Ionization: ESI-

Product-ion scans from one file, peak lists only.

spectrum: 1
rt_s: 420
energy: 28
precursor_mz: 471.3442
#m/z (Th) | intensity
96.959 | 48
129.102 | 316
152.995 | 61
157.097 | 140
241.217 | 346
242.220 | 472
423.324 | 45
424.327 | 50
425.339 | 999
426.342 | 241
469.252 | 50
//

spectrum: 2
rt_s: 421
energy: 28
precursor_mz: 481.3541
#m/z (Th) | intensity
96.959 | 647
481.355 | 999
//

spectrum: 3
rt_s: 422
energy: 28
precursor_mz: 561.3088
#m/z (Th) | intensity
148.076 | 152
180.066 | 108
243.150 | 311
273.161 | 300
291.171 | 194
561.308 | 999
//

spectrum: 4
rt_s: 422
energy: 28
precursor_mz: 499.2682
#m/z (Th) | intensity
225.222 | 163
271.228 | 999
272.231 | 157
499.265 | 276
//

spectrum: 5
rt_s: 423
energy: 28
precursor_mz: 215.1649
#m/z (Th) | intensity
59.013 | 999
215.165 | 333
//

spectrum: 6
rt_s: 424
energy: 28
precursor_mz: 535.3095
#m/z (Th) | intensity
79.956 | 17
96.959 | 90
507.316 | 69
535.317 | 999
//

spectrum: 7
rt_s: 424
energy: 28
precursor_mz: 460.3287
#m/z (Th) | intensity
292.265 | 999
340.285 | 699
370.296 | 805
//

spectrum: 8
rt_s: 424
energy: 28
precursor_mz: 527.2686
#m/z (Th) | intensity
96.959 | 418
411.185 | 162
412.188 | 31
481.365 | 22
525.327 | 132
527.267 | 999
//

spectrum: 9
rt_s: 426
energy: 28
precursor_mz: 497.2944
#m/z (Th) | intensity
96.959 | 198
157.134 | 48
271.228 | 51
313.213 | 34
433.345 | 44
451.351 | 84
495.268 | 83
497.294 | 999
//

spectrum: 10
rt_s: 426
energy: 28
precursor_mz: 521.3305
#m/z (Th) | intensity
57.924 | 29
57.927 | 46
58.039 | 14
96.959 | 87
521.335 | 999
//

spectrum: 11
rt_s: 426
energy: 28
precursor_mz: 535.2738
#m/z (Th) | intensity
96.959 | 65
505.299 | 25
507.315 | 95
508.319 | 28
533.268 | 31
535.277 | 999
//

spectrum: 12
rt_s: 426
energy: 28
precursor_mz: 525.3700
#m/z (Th) | intensity
138.055 | 52
150.055 | 115
167.082 | 329
374.306 | 103
525.370 | 999
//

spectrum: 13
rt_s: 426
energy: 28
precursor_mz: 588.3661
#m/z (Th) | intensity
61.987 | 999
588.364 | 56
//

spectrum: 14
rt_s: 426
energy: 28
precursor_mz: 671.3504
#m/z (Th) | intensity
59.013 | 290
71.013 | 317
87.008 | 231
89.023 | 739
101.023 | 506
113.023 | 234
119.034 | 241
161.045 | 173
179.055 | 195
227.201 | 686
397.135 | 999
415.146 | 279
625.344 | 972
626.347 | 281
//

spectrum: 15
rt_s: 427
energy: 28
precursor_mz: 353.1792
#m/z (Th) | intensity
96.959 | 184
351.163 | 37
353.179 | 999
//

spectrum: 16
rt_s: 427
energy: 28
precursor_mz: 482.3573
#m/z (Th) | intensity
96.959 | 999
482.360 | 225
//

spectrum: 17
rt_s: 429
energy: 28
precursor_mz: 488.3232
#m/z (Th) | intensity
61.987 | 361
71.013 | 999
73.028 | 441
253.217 | 709
398.291 | 486
//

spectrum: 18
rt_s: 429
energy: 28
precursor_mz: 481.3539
#m/z (Th) | intensity
96.959 | 999
481.357 | 762
//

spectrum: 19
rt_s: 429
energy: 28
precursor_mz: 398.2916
#m/z (Th) | intensity
71.013 | 999
73.029 | 394
253.217 | 649
254.220 | 98
//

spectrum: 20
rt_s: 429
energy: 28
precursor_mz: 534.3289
#m/z (Th) | intensity
71.013 | 808
253.217 | 754
398.291 | 999
//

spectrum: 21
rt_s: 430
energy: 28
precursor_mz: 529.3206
#m/z (Th) | intensity
96.959 | 282
249.186 | 260
527.332 | 252
529.324 | 999
//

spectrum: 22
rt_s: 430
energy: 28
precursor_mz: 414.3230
#m/z (Th) | intensity
132.066 | 999
299.259 | 245
414.323 | 333
//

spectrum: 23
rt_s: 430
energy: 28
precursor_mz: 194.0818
#m/z (Th) | intensity
90.933 | 76
194.082 | 999
//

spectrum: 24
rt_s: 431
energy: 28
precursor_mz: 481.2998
#m/z (Th) | intensity
53.476 | 22
53.479 | 44
53.591 | 11
96.959 | 35
481.299 | 999
//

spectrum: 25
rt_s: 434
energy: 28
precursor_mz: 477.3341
#m/z (Th) | intensity
61.987 | 203
138.055 | 225
152.071 | 181
179.082 | 283
296.259 | 311
459.324 | 229
477.333 | 999
//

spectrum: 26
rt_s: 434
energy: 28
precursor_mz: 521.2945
#m/z (Th) | intensity
57.920 | 27
57.923 | 65
57.927 | 37
96.959 | 83
521.295 | 999
//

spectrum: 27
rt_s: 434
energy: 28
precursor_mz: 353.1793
#m/z (Th) | intensity
96.959 | 21
353.179 | 999
//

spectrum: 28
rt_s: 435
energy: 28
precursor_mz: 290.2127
#m/z (Th) | intensity
92.050 | 494
290.213 | 999
//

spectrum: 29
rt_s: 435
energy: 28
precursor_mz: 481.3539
#m/z (Th) | intensity
53.479 | 609
96.959 | 911
481.355 | 999
//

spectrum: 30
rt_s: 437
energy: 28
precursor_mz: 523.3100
#m/z (Th) | intensity
96.959 | 85
521.339 | 184
523.310 | 999
//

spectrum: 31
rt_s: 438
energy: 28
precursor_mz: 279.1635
#m/z (Th) | intensity
96.959 | 306
279.163 | 999
//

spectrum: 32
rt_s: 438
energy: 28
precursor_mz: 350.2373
#m/z (Th) | intensity
350.237 | 999
//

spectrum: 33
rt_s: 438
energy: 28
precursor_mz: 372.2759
#m/z (Th) | intensity
294.280 | 999
//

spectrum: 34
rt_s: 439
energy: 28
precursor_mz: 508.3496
#m/z (Th) | intensity
61.987 | 485
294.280 | 968
372.312 | 999
//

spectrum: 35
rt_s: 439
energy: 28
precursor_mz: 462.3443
#m/z (Th) | intensity
59.013 | 330
294.280 | 999
342.302 | 522
372.312 | 819
//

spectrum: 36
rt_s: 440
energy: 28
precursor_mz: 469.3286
#m/z (Th) | intensity
96.959 | 218
129.102 | 479
157.097 | 79
241.217 | 49
381.210 | 106
421.307 | 84
422.311 | 71
423.323 | 999
424.326 | 257
425.335 | 56
//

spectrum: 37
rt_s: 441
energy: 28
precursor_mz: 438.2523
#m/z (Th) | intensity
241.217 | 722
420.243 | 999
421.246 | 181
438.255 | 883
//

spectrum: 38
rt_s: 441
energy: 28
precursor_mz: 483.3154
#m/z (Th) | intensity
96.959 | 90
481.299 | 215
481.356 | 51
483.314 | 999
//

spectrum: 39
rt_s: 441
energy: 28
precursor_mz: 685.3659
#m/z (Th) | intensity
59.013 | 245
71.013 | 243
87.008 | 170
89.023 | 534
101.023 | 420
113.024 | 223
119.034 | 221
161.045 | 138
179.055 | 119
241.217 | 697
397.135 | 788
398.137 | 125
415.146 | 232
639.360 | 999
640.363 | 235
//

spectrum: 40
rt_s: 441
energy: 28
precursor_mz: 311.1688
#m/z (Th) | intensity
183.011 | 22
309.174 | 22
311.169 | 999
//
